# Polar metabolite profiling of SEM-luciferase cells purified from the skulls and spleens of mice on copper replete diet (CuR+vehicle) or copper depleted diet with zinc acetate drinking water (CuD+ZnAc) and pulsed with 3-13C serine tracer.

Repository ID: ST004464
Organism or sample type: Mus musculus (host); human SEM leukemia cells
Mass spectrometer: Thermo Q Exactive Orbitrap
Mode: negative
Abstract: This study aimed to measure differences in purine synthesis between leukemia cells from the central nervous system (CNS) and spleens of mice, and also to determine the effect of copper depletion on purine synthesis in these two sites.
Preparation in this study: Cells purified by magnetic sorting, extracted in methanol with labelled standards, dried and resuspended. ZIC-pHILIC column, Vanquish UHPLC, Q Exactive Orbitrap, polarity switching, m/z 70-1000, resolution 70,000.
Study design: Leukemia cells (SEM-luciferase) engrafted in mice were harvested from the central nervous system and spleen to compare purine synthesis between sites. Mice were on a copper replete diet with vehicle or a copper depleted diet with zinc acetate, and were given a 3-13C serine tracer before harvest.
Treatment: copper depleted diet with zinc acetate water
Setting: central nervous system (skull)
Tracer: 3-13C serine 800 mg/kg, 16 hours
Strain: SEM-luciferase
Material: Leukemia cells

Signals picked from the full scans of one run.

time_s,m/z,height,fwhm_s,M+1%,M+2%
805,162.961,1.6e5,28,-,-
806,101.025,4.4e6,13,-,-
806,96.970,3.0e6,19,-,-
806,319.032,2.9e5,29,-,-
807,117.020,1.6e6,127,7,-
807,373.043,2.7e5,17,-,-
808,210.992,5.0e5,16,-,-
808,419.048,4.8e5,20,-,-
808,390.983,1.7e5,43,-,-
810,225.008,4.9e5,15,-,-
810,239.020,1.5e5,16,-,-
810,178.999,1.4e5,20,-,-
811,337.043,1.7e6,15,16,-
811,257.031,4.5e5,20,-,-
811,185.010,1.5e5,44,-,-
812,203.020,1.8e5,47,-,-
813,145.099,1.5e6,6,-,-
813,418.031,1.2e6,15,-,-
813,197.997,3.5e5,38,-,-
813,479.070,3.2e5,27,-,-
813,715.947,2.8e5,15,59,-
813,319.910,2.1e5,12,-,-
813,198.041,2.0e5,15,-,-
813,323.147,1.8e5,19,-,-
813,504.082,1.6e5,10,-,-
814,641.136,1.2e6,9,29,-
814,424.038,7.7e5,15,24,-
814,358.020,3.7e5,17,-,-
814,685.101,3.4e5,14,45,-
814,102.056,3.2e5,38,-,-
814,328.049,2.0e5,12,-,-
814,291.027,2.0e5,17,-,-
814,533.080,1.7e5,20,-,-
814,516.949,1.6e5,30,-,-
814,447.944,1.5e5,10,-,-
814,380.030,1.4e5,10,-,-
815,110.025,3.9e6,15,5,-
815,663.118,1.6e6,12,25,8
815,128.528,1.1e6,13,-,-
815,196.062,7.9e5,15,-,-
815,112.988,7.0e5,39,-,-
815,137.533,4.6e5,10,-,-
815,80.017,2.2e5,12,-,-
815,107.522,1.8e5,8,-,-
815,214.073,1.5e5,15,-,-
817,342.046,3.7e6,17,16,4
817,172.062,1.7e6,13,10,-
817,284.042,9.6e5,13,15,-
817,227.021,4.6e5,16,-,-
817,154.051,2.3e5,28,-,-
817,258.063,2.3e5,13,-,-
817,180.060,1.5e5,56,-,-
818,289.021,4.0e6,16,13,-
818,150.523,2.0e5,13,-,-
818,213.065,1.9e5,12,-,-
818,423.041,1.8e5,15,-,-
818,419.034,1.5e5,13,-,-
819,101.025,4.1e6,14,-,-
819,275.042,1.1e6,20,-,-
819,502.015,2.5e5,15,-,-
819,209.010,1.6e5,23,-,-
820,155.000,1.2e6,12,-,-
820,364.028,4.4e5,23,-,-
820,440.011,3.7e5,19,-,-
820,245.031,3.1e5,16,-,-
820,128.072,1.5e5,17,-,-
821,197.010,3.1e5,23,-,-
821,125.900,2.2e5,19,-,-
821,707.082,1.8e5,15,-,-
821,170.996,1.6e5,44,-,-
822,291.073,1.6e5,13,-,-
822,261.062,1.4e5,85,-,-
823,435.080,5.1e5,48,22,-
825,173.046,3.1e5,90,-,-
825,238.978,1.5e5,65,-,-
826,203.057,2.2e5,56,-,-
827,331.032,3.6e5,93,-,-
827,197.978,3.4e5,44,-,-
827,175.017,2.0e5,23,-,-
828,125.900,2.4e5,14,-,-
829,155.000,9.3e5,17,-,-
829,153.113,3.1e5,17,-,-
829,265.058,1.6e5,22,-,-
830,210.973,3.0e5,84,-,-
830,319.065,1.5e5,10,-,-
832,154.004,1.5e5,24,-,-
833,185.091,2.5e5,23,-,-
833,313.187,2.0e5,17,-,-
833,175.033,1.9e5,51,-,-
833,228.994,1.4e5,92,-,-
835,226.997,3.5e5,86,-,-
836,171.988,1.6e5,53,-,-
837,273.026,2.9e5,29,-,-
837,259.010,2.2e5,19,-,-
839,80.965,1.6e6,14,-,-
839,124.008,1.6e5,37,-,-
841,129.020,4.4e6,16,-,-
841,155.000,1.1e6,29,-,-
841,125.900,3.1e5,14,-,-
842,101.025,3.7e6,21,-,-
842,123.902,7.6e5,175,-,-
842,333.048,4.7e5,28,-,-
842,154.051,1.7e5,31,-,-
842,531.978,1.6e5,16,-,-
843,285.026,2.3e5,19,-,-
843,382.966,2.0e5,34,-,-
843,153.991,1.8e5,31,-,-
844,210.993,3.5e5,13,-,-
847,349.043,2.1e5,13,-,-
849,175.018,1.7e5,36,-,-
851,442.934,5.0e5,26,-,-
854,131.083,2.8e6,9,-,-
855,129.020,4.2e6,12,-,-
855,101.025,3.6e6,14,-,-
855,105.020,1.3e6,104,-,-
856,96.970,2.3e6,33,-,-
856,80.965,1.6e6,17,-,-
856,126.056,3.2e5,89,-,-
856,174.102,2.5e5,21,-,-
856,293.054,1.4e5,30,-,-
857,131.083,3.4e6,14,-,-
857,195.087,9.2e5,27,-,-
857,431.048,1.7e5,28,-,-
857,154.063,1.4e5,83,-,-
858,183.113,1.7e6,23,-,-
858,369.200,4.0e5,19,-,-
858,178.060,3.5e5,27,-,-
858,138.094,3.1e5,22,-,-
860,156.078,3.2e5,23,-,-
860,197.997,1.9e5,12,-,-
860,347.217,1.6e5,17,-,-
860,293.064,1.4e5,28,-,-
861,505.980,7.0e5,15,17,-
861,252.487,3.9e5,16,18,-
861,235.080,2.3e5,30,-,-
861,132.086,1.9e5,19,-,-
863,155.000,1.0e6,16,-,-
863,112.988,5.1e5,10,-,-
863,125.900,2.1e5,8,-,-
865,116.929,1.7e6,15,-,-
865,197.984,4.5e5,7,-,-
865,197.979,2.5e5,63,-,-
865,136.892,2.0e5,71,-,-
866,134.048,2.9e6,22,-,-
866,196.977,3.9e5,14,-,-
868,154.051,1.4e5,5,-,-
870,254.982,7.5e5,15,-,-
871,127.004,1.5e6,39,-,-
871,155.000,8.8e5,14,-,-
871,197.997,1.9e5,15,-,-
872,129.020,3.7e6,6,-,-
872,101.025,3.4e6,25,-,-
872,277.057,2.4e5,19,-,-
872,259.047,2.0e5,22,-,-
872,154.051,1.6e5,48,-,-
873,304.062,2.4e5,14,-,-
873,125.900,2.0e5,14,-,-
875,112.938,5.0e5,15,-,-
876,325.912,9.3e5,15,-,-
876,519.052,8.4e5,16,26,-
876,313.879,2.2e5,29,-,-
876,313.908,1.9e5,21,-,-
877,311.881,2.2e5,47,-,-
877,309.917,1.9e5,18,-,-
879,80.965,1.6e6,21,-,-
880,426.956,3.4e5,16,-,-
880,192.912,1.5e5,44,-,-
882,129.020,3.9e6,14,-,-
882,116.929,1.7e6,16,-,-
882,134.895,5.7e5,64,-,-
882,187.121,4.3e5,25,-,-
882,125.900,2.2e5,9,-,-
882,449.107,1.6e5,13,-,-
882,153.991,1.5e5,34,-,-
885,185.987,4.5e5,42,-,-
885,505.990,1.9e5,41,-,-
886,229.977,1.3e6,34,-,-
887,197.997,2.1e5,25,-,-
889,288.951,1.9e5,92,-,-
889,396.972,1.4e5,13,-,-
890,112.988,5.0e5,14,-,-
890,117.929,2.3e5,68,-,-
892,125.900,1.8e5,18,-,-
893,134.048,2.9e6,15,-,-
893,254.016,5.0e5,90,-,-
893,197.978,2.6e5,32,-,-
893,381.971,1.5e5,25,-,-
895,116.929,1.7e6,6,-,-
895,373.043,2.4e5,15,-,-
896,274.951,1.9e5,68,-,-
897,129.020,3.5e6,9,-,-
898,111.009,2.0e6,22,-,-
898,235.954,1.7e5,44,-,-
898,236.006,1.6e5,86,-,-
899,125.901,1.9e5,15,-,-
900,254.982,2.3e6,16,7,6
900,116.929,1.7e6,12,-,-
900,295.886,3.7e5,25,-,-
903,96.970,1.8e6,5,-,-
904,80.965,1.6e6,13,-,-
